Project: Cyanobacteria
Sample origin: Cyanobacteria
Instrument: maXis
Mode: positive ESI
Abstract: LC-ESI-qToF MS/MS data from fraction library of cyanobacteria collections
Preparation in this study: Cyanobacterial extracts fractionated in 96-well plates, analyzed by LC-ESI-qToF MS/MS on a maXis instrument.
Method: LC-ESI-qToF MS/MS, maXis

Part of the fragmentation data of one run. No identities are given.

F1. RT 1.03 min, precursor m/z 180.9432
FAINT (0-10%): 103.0238, 116.0008, 132.9958, 133.1037, 136.9987, 139.9616, 140.0063, 140.9616, 140.9949, 141.9568, 145.9656, 148.9942, 157.0047, 159.0120 | MODERATE (10-40%): 102.0035, 102.9956, 162.9695 | INTENSE (40-100%): 101.0010

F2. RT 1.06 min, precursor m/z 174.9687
FAINT (0-10%): 98.9940, 105.0732, 107.0554, 108.9937, 117.0028, 119.9186, 137.0417, 137.0884, 138.9527, 156.9625 | MODERATE (10-40%): 97.9933, 106.9967, 107.9978, 136.9990, 140.9602, 147.0039 | INTENSE (40-100%): 116.0037, 146.0059

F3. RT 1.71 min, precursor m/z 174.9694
FAINT (0-10%): 138.9687 | MODERATE (10-40%): 97.9917, 107.9978, 111.9199, 117.0026, 125.0077, 136.9413, 137.0011, 142.9832, 147.0122, 156.1055, 159.0448, 173.0751 | INTENSE (40-100%): 106.9984, 116.0045, 146.0048, 156.9617, 174.9713

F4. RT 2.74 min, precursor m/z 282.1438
MODERATE (10-40%): 172.0793, 178.0822, 194.0939, 211.0956, 214.0872, 223.0974, 224.1443, 235.1108, 235.1191, 238.0467, 245.0956, 250.1240, 259.0375, 265.2116, 266.1155 | INTENSE (40-100%): 105.0676, 236.1442, 264.1383

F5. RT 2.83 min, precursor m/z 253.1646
INTENSE (40-100%): 105.0680, 121.1026, 122.0199, 135.0172, 152.0523, 154.9919, 167.0035, 171.1964, 174.0757, 182.0902, 192.9821, 193.0374, 210.0843, 234.1619, 235.1780, 237.0837, 251.1145, 251.1740

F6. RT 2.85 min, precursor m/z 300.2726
FAINT (0-10%): 105.0708, 140.1427, 169.1166, 171.1234, 219.0092, 219.0983, 220.0991, 263.7293, 264.7286, 270.8978, 275.1963, 280.1414, 282.1906, 283.1886, 287.0056, 298.2523 | MODERATE (10-40%): 221.0957 | INTENSE (40-100%): 300.2766

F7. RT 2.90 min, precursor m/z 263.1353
MODERATE (10-40%): 97.9942, 137.0390, 138.9859, 162.9718, 187.0890, 188.0344, 189.0949, 201.0965, 209.0556, 209.0991, 223.9466, 233.1115, 247.0645, 261.1116 | INTENSE (40-100%): 186.0892, 191.0930, 200.0982, 263.1382

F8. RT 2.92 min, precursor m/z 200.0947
FAINT (0-10%): 88.9851, 105.9890, 170.0864 | MODERATE (10-40%): 107.0037, 121.0961, 122.0575, 140.0426, 158.0524, 158.9655, 163.1472, 167.0403, 168.9824, 171.9788, 175.0752, 179.0506, 191.0922, 198.1173 | INTENSE (40-100%): 200.0973

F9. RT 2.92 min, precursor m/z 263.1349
MODERATE (10-40%): 105.0697, 124.0019, 125.0094, 127.0923, 149.0451, 152.1433, 158.0549, 167.0515, 168.0651, 182.0855, 186.0872, 191.0682, 191.0932, 205.1090, 216.0958, 241.0923, 261.1051 | INTENSE (40-100%): 200.0985

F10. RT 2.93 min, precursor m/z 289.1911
MODERATE (10-40%): 105.0689, 138.9884, 153.0010, 155.0161, 157.0007, 171.0117, 191.1039, 205.1080, 221.0987, 247.0615, 271.1673, 287.1759, 287.2118 | INTENSE (40-100%): 121.0129, 137.0088, 223.1167, 233.1149, 239.1135

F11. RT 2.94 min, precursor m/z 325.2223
FAINT (0-10%): 91.0540, 92.0576, 105.0687, 161.0971, 162.9736, 191.1424, 206.0335, 234.1625, 245.0991, 246.9388, 256.1849, 284.9696, 285.2687, 307.2138, 323.1821, 323.2114 | MODERATE (10-40%): 233.1634 | INTENSE (40-100%): 325.2269

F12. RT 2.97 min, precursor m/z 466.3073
MODERATE (10-40%): 143.0832, 178.0531, 198.1089, 199.1468, 209.1345, 211.1455, 213.1653, 227.1437, 294.2332, 337.2511, 379.1629, 413.2895, 431.2979, 448.3022, 449.3055, 466.3130 | INTENSE (40-100%): 412.2828, 430.2914

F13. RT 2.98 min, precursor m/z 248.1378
MODERATE (10-40%): 88.0519, 140.0708, 149.0121, 154.0667, 201.0544, 201.8326, 205.0947, 205.1240, 206.0935, 208.1041, 210.0960, 231.1300, 232.1448, 233.1193, 243.0881 | INTENSE (40-100%): 194.1002, 220.1111, 246.1252

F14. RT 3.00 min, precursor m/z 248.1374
MODERATE (10-40%): 103.0588, 104.9730, 137.0018, 153.0184, 158.0298, 163.1092, 169.0630, 183.0865, 185.0551, 188.0973, 191.0873, 191.1368, 226.0982 | INTENSE (40-100%): 105.0688, 182.0947, 205.1281, 207.1023, 220.1111

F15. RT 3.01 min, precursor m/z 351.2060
FAINT (0-10%): 147.1082, 149.0922, 173.1369, 181.1151, 191.1533, 196.0941, 200.0986, 206.0220, 217.0182, 226.9490, 261.1574, 286.1905, 322.2228 | MODERATE (10-40%): 180.0505, 254.1702, 291.0529 | INTENSE (40-100%): 349.1968, 351.2108

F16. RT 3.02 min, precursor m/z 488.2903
FAINT (0-10%): 111.0456, 121.0653, 139.0080, 145.1098, 167.0800, 167.1022, 185.0361, 238.1696, 341.0986, 391.6781, 425.2109, 445.1522 | MODERATE (10-40%): 177.1114, 181.1204, 197.1183, 413.2638, 470.2903 | INTENSE (40-100%): 488.2974

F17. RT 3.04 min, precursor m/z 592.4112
FAINT (0-10%): 97.0037, 150.0220, 161.0986, 171.0819, 235.0560, 237.0590, 252.1738, 306.1435, 319.1455, 345.1431, 393.9068, 406.9222, 417.1739, 559.2012, 590.2919, 590.4026 | INTENSE (40-100%): 160.0949, 592.4193

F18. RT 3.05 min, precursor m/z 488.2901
MODERATE (10-40%): 105.0790, 158.0573, 162.9770, 165.0851, 205.0945, 213.1244, 245.0905, 275.0988, 298.1002, 300.0932, 308.1248, 321.2124, 336.6761, 339.1018 | INTENSE (40-100%): 362.6805, 413.2654, 470.2777, 486.2613

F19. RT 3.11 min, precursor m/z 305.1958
MODERATE (10-40%): 105.0704, 109.0627, 159.0812, 201.1363, 205.1267, 215.1077, 245.1559, 283.0909, 287.1596 | INTENSE (40-100%): 137.0058, 153.0016, 205.1048, 223.1140, 239.1095, 247.1326, 257.1283, 303.0982, 303.1544

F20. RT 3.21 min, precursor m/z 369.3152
MODERATE (10-40%): 91.0561, 97.0646, 115.0887, 127.0776, 130.1610, 175.0383, 176.8679, 177.1353, 207.1779, 277.2617, 286.1872, 291.1955, 345.1100 | INTENSE (40-100%): 203.1412, 210.1104, 278.2453, 352.2047, 367.2350

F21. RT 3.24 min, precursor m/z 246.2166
MODERATE (10-40%): 141.0690, 160.0933, 165.0853, 170.1406, 175.0541, 184.1276, 188.0319, 188.1547, 198.1342, 204.1717, 205.1204, 206.9488, 209.0909, 221.1117, 225.0489, 234.0989, 243.0571 | INTENSE (40-100%): 203.1040

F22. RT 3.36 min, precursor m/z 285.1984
FAINT (0-10%): 113.0641, 129.9975, 138.0615, 156.0170, 160.0302, 191.0762, 203.1039, 205.1318, 209.1193, 216.1721, 224.1094, 229.0618, 235.1320, 245.1498, 249.9630, 283.1929 | MODERATE (10-40%): 283.1493 | INTENSE (40-100%): 285.2025

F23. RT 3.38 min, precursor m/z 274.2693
INTENSE (40-100%): 109.0636, 120.0930, 137.0976, 139.0411, 144.0827, 159.0791, 175.1122, 211.1303, 213.1654, 214.1315, 215.1782, 219.1113, 231.1727, 232.1754, 246.1484, 257.1801, 263.1094, 272.2618

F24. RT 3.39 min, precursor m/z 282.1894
FAINT (0-10%): 205.1393, 223.1246, 240.2356 | MODERATE (10-40%): 163.1105, 169.0964, 204.1087, 221.1141, 250.0705, 250.1429, 253.1407, 261.1501, 264.2277, 265.0630, 271.0787, 273.1899, 282.1929 | INTENSE (40-100%): 203.1039, 280.1322

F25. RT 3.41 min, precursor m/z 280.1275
MODERATE (10-40%): 101.0017, 135.1160, 153.1270, 167.0501, 190.1065, 196.0717, 209.0832, 210.0892, 211.0923, 221.1132, 234.1257, 237.1142, 238.1551, 252.1368, 253.1470, 273.1866 | INTENSE (40-100%): 203.1044, 263.2018

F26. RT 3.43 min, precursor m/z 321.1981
FAINT (0-10%): 105.0669, 124.9905, 180.1066, 197.0457, 210.0670, 223.0974, 235.1017, 275.9764, 283.1178, 301.1892, 319.1497 | MODERATE (10-40%): 162.9717, 240.9911, 305.1379, 306.2097, 319.1876, 319.2191 | INTENSE (40-100%): 321.2027

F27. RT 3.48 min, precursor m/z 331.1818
FAINT (0-10%): 135.1006, 157.0966, 167.0704, 210.0352, 253.1329, 263.1508, 269.1285 | MODERATE (10-40%): 115.0408, 119.0871, 131.0730, 207.1132, 259.1464, 268.1155, 297.1814, 313.1800, 329.2285 | INTENSE (40-100%): 329.1737, 331.1861

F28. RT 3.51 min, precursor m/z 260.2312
INTENSE (40-100%): 146.9949, 149.1358, 151.1087, 157.0952, 160.1207, 167.0806, 178.9863, 179.9633, 181.1283, 184.0392, 197.9882, 200.0830, 202.0388, 224.1032, 227.0567, 244.9315, 246.2140, 254.9595

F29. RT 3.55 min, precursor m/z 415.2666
MODERATE (10-40%): 191.0792, 205.1176, 221.1357, 226.1314, 231.0455, 294.7696, 304.1249, 307.1163, 324.2093, 327.1381, 331.2078, 339.1205, 368.2744, 382.1611, 400.2226, 413.1948, 413.2574 | INTENSE (40-100%): 323.2140

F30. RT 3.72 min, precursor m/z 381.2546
FAINT (0-10%): 149.0680, 163.1093, 218.1487, 245.1437, 252.1392, 261.1081, 283.1816, 291.1176, 302.8547, 318.2358, 319.2323, 335.1005, 356.6676, 365.1145, 365.2020 | MODERATE (10-40%): 379.1820, 379.2458 | INTENSE (40-100%): 381.2586

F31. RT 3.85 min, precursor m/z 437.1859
INTENSE (40-100%): 126.0700, 136.0880, 137.0486, 158.0275, 200.0018, 203.1441, 233.0709, 235.0990, 244.1227, 251.0596, 272.1611, 302.2213, 367.1523, 399.2424, 408.9046, 415.4954, 435.3082, 435.3596

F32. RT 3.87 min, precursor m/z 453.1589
INTENSE (40-100%): 105.0689, 131.0846, 133.0563, 193.0873, 194.0510, 227.2041, 248.1382, 269.1909, 303.1769, 316.1035, 348.0410, 375.1931, 376.2541, 397.2046, 416.2501, 420.0719, 427.1918, 432.2710

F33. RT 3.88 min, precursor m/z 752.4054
FAINT (0-10%): 205.0802, 241.1185, 295.1147, 296.2887, 334.1503, 340.2072, 390.1476, 423.2558, 470.1962, 560.8909, 683.7081, 686.2823, 733.4451 | MODERATE (10-40%): 339.2124, 438.1964, 439.1951 | INTENSE (40-100%): 338.2122, 437.1926

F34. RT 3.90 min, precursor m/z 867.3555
FAINT (0-10%): 160.0933, 214.8569, 338.8748, 398.1930, 422.8300, 438.1925, 439.1593, 452.7902, 455.1681, 457.3247, 458.2318, 503.2119, 560.7683, 710.8529, 756.0021 | MODERATE (10-40%): 437.1938, 454.1706 | INTENSE (40-100%): 453.1660

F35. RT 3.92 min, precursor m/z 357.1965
MODERATE (10-40%): 90.9764, 169.0471, 193.0818, 268.1209, 339.1902 | INTENSE (40-100%): 121.0611, 135.0821, 137.0649, 175.1042, 179.1092, 220.9317, 279.1897, 282.2045, 288.9246, 318.1736, 331.3000, 355.1838, 355.2843

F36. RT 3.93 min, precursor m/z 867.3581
FAINT (0-10%): 309.1252, 332.2031, 362.1125, 432.2545, 447.0949, 454.2185, 456.1759, 477.7099, 495.2119, 591.6927, 648.5736, 689.6437, 777.1855, 782.0204 | MODERATE (10-40%): 437.1882, 455.1728 | INTENSE (40-100%): 453.1655, 454.1694

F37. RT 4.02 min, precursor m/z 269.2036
FAINT (0-10%): 114.0248, 123.1217, 135.0819, 143.0783, 158.1148, 160.0453, 180.9455, 190.1721, 195.9686, 207.0173, 213.1301, 217.0621, 221.0626, 223.7847, 227.0809, 267.1372 | MODERATE (10-40%): 169.0511 | INTENSE (40-100%): 269.2069

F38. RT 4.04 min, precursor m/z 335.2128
FAINT (0-10%): 105.0667, 123.1194, 135.1143, 165.0237, 168.0881, 209.0469, 223.1300, 223.9990, 226.1071, 248.1725, 268.0423, 275.2064, 292.0621, 315.1910 | MODERATE (10-40%): 109.0631, 255.1741 | INTENSE (40-100%): 333.2027, 335.2171

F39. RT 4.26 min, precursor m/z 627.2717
FAINT (0-10%): 202.9453, 212.1115, 215.0785, 250.0983, 253.0880, 385.1625, 411.1690, 433.2643, 481.1609, 508.9607, 581.2133, 624.3609 | MODERATE (10-40%): 203.1495, 264.0492, 465.2069, 567.2590, 609.3284 | INTENSE (40-100%): 627.2788

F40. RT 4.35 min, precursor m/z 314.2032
FAINT (0-10%): 173.0479, 186.0745, 245.1124, 282.9805 | MODERATE (10-40%): 155.1010, 204.0612, 205.0376, 250.1110, 267.0950, 271.3176, 273.0575, 275.6921, 277.0455, 278.2560, 294.2114, 297.1814, 311.2527 | INTENSE (40-100%): 314.2069

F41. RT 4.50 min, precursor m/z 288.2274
FAINT (0-10%): 93.0688, 142.1226, 157.1124, 161.0968, 180.1010, 183.1239, 195.1354, 219.1371, 265.1367, 283.0540, 283.1106, 286.3086 | MODERATE (10-40%): 131.0839, 159.1138, 173.1281, 175.1447, 273.1873 | INTENSE (40-100%): 288.2310

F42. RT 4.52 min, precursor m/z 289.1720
MODERATE (10-40%): 74.9007, 97.0667, 186.1017, 265.8864, 267.0527, 271.1427 | INTENSE (40-100%): 109.0978, 117.0676, 131.0859, 133.0975, 147.0505, 173.1342, 175.1111, 235.1628, 253.1609, 273.1853, 274.2179, 287.1594

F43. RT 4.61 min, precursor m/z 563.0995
FAINT (0-10%): 145.0539, 181.1015, 218.1161, 230.0810, 327.1035, 338.0542, 352.0475, 357.1786, 371.4201, 433.5169, 475.5365, 513.6231, 560.3246 | MODERATE (10-40%): 289.1779, 311.0418, 561.1281, 561.2626 | INTENSE (40-100%): 563.1063

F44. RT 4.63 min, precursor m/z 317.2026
MODERATE (10-40%): 163.1142, 179.1010, 181.0989, 209.0930, 221.0153, 233.1192, 245.2183, 261.2140, 265.1954, 280.1883, 280.2383, 291.0562, 291.1819, 299.6899, 302.1764, 305.1650 | INTENSE (40-100%): 315.1971, 315.2271

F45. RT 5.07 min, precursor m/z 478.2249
INTENSE (40-100%): 141.0666, 161.0794, 177.0241, 207.0719, 233.1223, 257.1606, 309.1390, 348.3417, 383.2043, 390.2850, 397.2005, 421.8400, 429.1810, 434.2784, 437.2925, 441.3165, 475.3346, 476.3894

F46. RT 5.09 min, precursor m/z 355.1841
MODERATE (10-40%): 104.9524, 136.0830, 180.1061, 204.1235, 232.9336, 243.1227, 247.1730, 268.1425, 277.1478, 279.1896, 308.0721, 313.2905, 326.1883, 332.3073, 333.3051, 353.2826 | INTENSE (40-100%): 325.1805, 331.2999

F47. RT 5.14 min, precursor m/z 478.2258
FAINT (0-10%): 478.0499, 478.0855 | INTENSE (40-100%): 478.2339

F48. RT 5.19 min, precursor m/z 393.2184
FAINT (0-10%): 116.0870, 205.0829, 219.0929, 236.1355, 237.1353, 271.1664, 290.1794, 291.1317, 325.1722, 343.1857, 345.1635, 368.2582, 382.1524, 391.2098, 391.2480 | MODERATE (10-40%): 289.1745, 393.2207 | INTENSE (40-100%): 235.1297

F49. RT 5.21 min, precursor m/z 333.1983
FAINT (0-10%): 133.0617, 159.0798, 229.0790, 245.1456, 259.1656, 276.1978, 313.1717, 315.1931, 331.1465, 331.2673 | MODERATE (10-40%): 195.1003, 206.1269, 208.1017, 331.1850 | INTENSE (40-100%): 207.0984, 246.1584, 287.1596, 333.2022

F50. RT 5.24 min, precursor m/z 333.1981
FAINT (0-10%): 121.1025, 133.0612, 236.1569, 246.1602, 248.1285, 259.1599, 275.1981, 285.1403, 288.1620, 315.1937, 316.1924, 331.1853 | MODERATE (10-40%): 206.1240, 208.1013, 229.0826, 247.1299 | INTENSE (40-100%): 207.0981, 287.1623

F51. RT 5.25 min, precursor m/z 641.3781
FAINT (0-10%): 115.8706, 206.1248, 250.0544, 297.1146, 315.1519, 443.1763 | MODERATE (10-40%): 207.0973, 247.1308, 287.1566, 316.1965, 331.1844, 334.2070, 335.1757, 340.1544, 349.1706, 355.1874, 367.1764 | INTENSE (40-100%): 333.2021

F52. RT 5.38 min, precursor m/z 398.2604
FAINT (0-10%): 119.0856, 148.1192, 160.1208, 179.0653, 219.0973, 220.1018, 229.1190, 232.1021, 235.0863, 237.1036, 269.1601, 274.1505, 331.1789, 355.1872, 359.1386, 383.2292, 396.2646 | INTENSE (40-100%): 398.2663

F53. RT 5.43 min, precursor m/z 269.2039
FAINT (0-10%): 109.0994, 131.0685, 155.1068, 161.1324, 190.1638, 193.0871, 197.9995, 212.7642, 221.1486, 229.0948, 267.0852, 267.2426, 267.2869 | MODERATE (10-40%): 113.0979, 123.1305, 141.1280, 212.1423 | INTENSE (40-100%): 269.2078

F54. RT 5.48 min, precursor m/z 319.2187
FAINT (0-10%): 119.0833, 131.0913, 158.1073, 208.0927, 238.0898, 242.2853, 255.1747, 263.1788 | MODERATE (10-40%): 169.0977, 203.1438, 260.1051, 273.1838, 281.1948, 299.1982, 301.2163, 315.1909, 317.2095 | INTENSE (40-100%): 319.2228

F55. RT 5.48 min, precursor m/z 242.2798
FAINT (0-10%): 64.0459, 115.9993, 129.0483, 153.1662, 163.0075, 167.1425, 180.9758, 181.0588, 190.0898, 224.8937, 226.1551 | INTENSE (40-100%): 242.2833

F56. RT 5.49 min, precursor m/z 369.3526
MODERATE (10-40%): 114.0992, 145.0157, 145.0996, 171.9995, 183.0299, 220.0872, 221.2225, 223.0588, 240.0625, 280.2650, 285.1173, 301.2563, 315.1874 | INTENSE (40-100%): 134.9455, 236.0518, 253.1293, 268.0294, 350.2670

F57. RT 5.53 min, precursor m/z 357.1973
MODERATE (10-40%): 108.0521, 163.0812, 205.1259, 215.1807, 241.1183, 249.1109, 259.1319, 272.1308, 311.1638, 315.0460, 332.3020, 333.3064, 345.7386, 355.1873, 355.2831, 355.3379 | INTENSE (40-100%): 230.1251, 271.1292

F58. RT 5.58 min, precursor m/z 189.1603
FAINT (0-10%): 92.0196, 105.0675, 107.0850, 119.0838, 129.0563, 134.1022, 149.0605, 153.0201, 161.1854, 183.0319 | MODERATE (10-40%): 133.0997, 147.1161, 165.0221, 167.0333, 171.0274, 175.0994, 185.0500 | INTENSE (40-100%): 189.1621

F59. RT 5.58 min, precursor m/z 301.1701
FAINT (0-10%): 95.0824, 105.0688, 119.0828, 129.0706, 131.1049, 145.0635, 147.1373, 182.9466, 199.1466, 211.1472, 213.1254, 221.1484, 259.1783, 263.2218, 276.8995, 285.1844, 295.1690 | INTENSE (40-100%): 301.1737

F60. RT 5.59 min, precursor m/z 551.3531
FAINT (0-10%): 251.1304, 264.1365, 269.1406, 275.1983, 282.1487, 293.2087, 300.1588, 315.1721, 332.1829 | MODERATE (10-40%): 263.1322, 281.1422, 296.1656, 299.1516, 314.1705, 331.1780 | INTENSE (40-100%): 295.1574, 313.1682, 551.3608

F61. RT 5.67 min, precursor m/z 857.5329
FAINT (0-10%): 159.0872, 181.0532, 259.1301, 295.1576, 331.1544, 345.1612, 367.1769 | MODERATE (10-40%): 313.1684, 331.1683, 551.3562, 552.3539, 573.3517, 579.3544, 580.3669, 601.2618, 857.5395 | INTENSE (40-100%): 301.1727, 302.1740

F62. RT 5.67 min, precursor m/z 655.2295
FAINT (0-10%): 133.0973, 256.9463, 301.1747, 523.1946, 524.1970, 524.2331, 525.2132, 535.2281, 537.2200, 539.2276, 540.2285, 553.2089, 554.2206, 569.2323, 595.2178, 653.3745 | MODERATE (10-40%): 568.2280 | INTENSE (40-100%): 655.2376

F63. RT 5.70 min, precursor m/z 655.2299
FAINT (0-10%): 365.1975, 490.1910, 496.2308, 506.2239, 507.2007, 521.2141, 523.1940, 524.2331, 525.2174, 536.1962, 539.2289, 540.2426, 541.2280, 569.2283, 596.2185 | MODERATE (10-40%): 553.2089, 568.2283 | INTENSE (40-100%): 655.2388

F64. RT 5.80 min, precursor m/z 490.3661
FAINT (0-10%): 160.9631, 165.0543, 201.0837, 203.2033, 215.0405, 233.1616, 269.1513, 274.0980, 294.1065, 295.1793, 319.1216, 343.2449, 374.2487, 396.1259, 402.8409 | MODERATE (10-40%): 104.1056, 132.1034 | INTENSE (40-100%): 490.3730

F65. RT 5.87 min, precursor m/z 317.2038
MODERATE (10-40%): 117.0685, 131.0809, 133.1011, 147.1171, 153.0798, 156.0889, 159.1142, 171.1151, 201.1618, 203.1761, 295.0697, 295.1620, 300.2205, 302.1341, 313.1632, 315.1491 | INTENSE (40-100%): 299.1978, 315.1936

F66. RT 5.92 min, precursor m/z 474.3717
MODERATE (10-40%): 144.1047, 145.1138, 162.1115, 165.1207, 200.9735, 205.1028, 217.0003, 237.1521, 239.1532, 313.2676, 318.1550, 348.0997, 352.1928, 388.2933, 411.1807, 439.2796, 456.3594 | INTENSE (40-100%): 236.1492

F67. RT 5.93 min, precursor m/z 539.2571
FAINT (0-10%): 224.0584, 261.1429, 421.1995, 435.2158, 438.2342, 448.2267, 467.2950, 509.2492, 527.1895, 537.2505 | MODERATE (10-40%): 279.1941, 439.2385, 451.2149, 481.2566, 510.2508, 511.2642, 523.3303 | INTENSE (40-100%): 539.2642

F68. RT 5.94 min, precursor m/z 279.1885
FAINT (0-10%): 95.0838, 133.1044, 135.1159, 137.1320, 147.1149, 159.1143, 171.1157, 179.1063, 179.1472, 203.1410, 219.2046, 223.1653, 235.1750, 239.2490, 243.2077 | MODERATE (10-40%): 277.1760, 277.2154 | INTENSE (40-100%): 279.1922

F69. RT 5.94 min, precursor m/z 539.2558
MODERATE (10-40%): 409.2294, 411.2317, 437.1980, 465.2197, 521.2512, 537.2560 | INTENSE (40-100%): 435.2191, 439.2468, 451.2206, 452.2097, 452.2498, 466.2479, 508.2346, 509.2553, 510.2316, 510.2496, 511.2698, 512.2766

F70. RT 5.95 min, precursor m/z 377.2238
FAINT (0-10%): 134.0314, 147.0457, 163.0735, 223.1718, 233.0766, 243.1128, 287.2386, 316.8787, 322.0763, 329.1768, 335.2621, 336.2466, 345.2560, 366.1685, 375.2174 | MODERATE (10-40%): 235.1281, 369.1988 | INTENSE (40-100%): 377.2284

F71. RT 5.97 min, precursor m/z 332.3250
FAINT (0-10%): 120.0863, 121.0261, 135.1191, 136.1135, 137.1278, 177.1460, 204.1125, 223.0649, 223.1225, 241.1927, 246.1670, 247.1308, 275.1176, 277.2119, 286.1839 | MODERATE (10-40%): 273.1469, 285.1410 | INTENSE (40-100%): 207.0986

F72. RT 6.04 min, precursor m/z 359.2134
FAINT (0-10%): 176.0803, 232.1505, 247.1293, 262.1176, 268.7007, 313.1758, 330.1232, 336.6684 | MODERATE (10-40%): 135.0752, 190.0924, 231.1282, 271.1293, 357.1696, 357.2014 | INTENSE (40-100%): 189.0863, 230.1268, 279.1884, 359.2180

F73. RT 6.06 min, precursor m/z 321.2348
FAINT (0-10%): 107.0817, 117.0701, 155.0852, 159.1154, 201.1256, 205.1184, 219.0975, 223.1719, 257.1971, 273.2221, 283.2008, 302.2155, 303.2311, 304.2302, 319.1866 | MODERATE (10-40%): 301.2173, 319.2189 | INTENSE (40-100%): 321.2393

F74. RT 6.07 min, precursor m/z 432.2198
MODERATE (10-40%): 191.0018, 206.0561, 206.1275, 219.0930, 243.0008, 327.1537, 403.1924 | INTENSE (40-100%): 92.9537, 127.0437, 235.1320, 309.1315, 320.1250, 321.2424, 335.2129, 364.1551, 374.0599, 429.2628, 429.3201
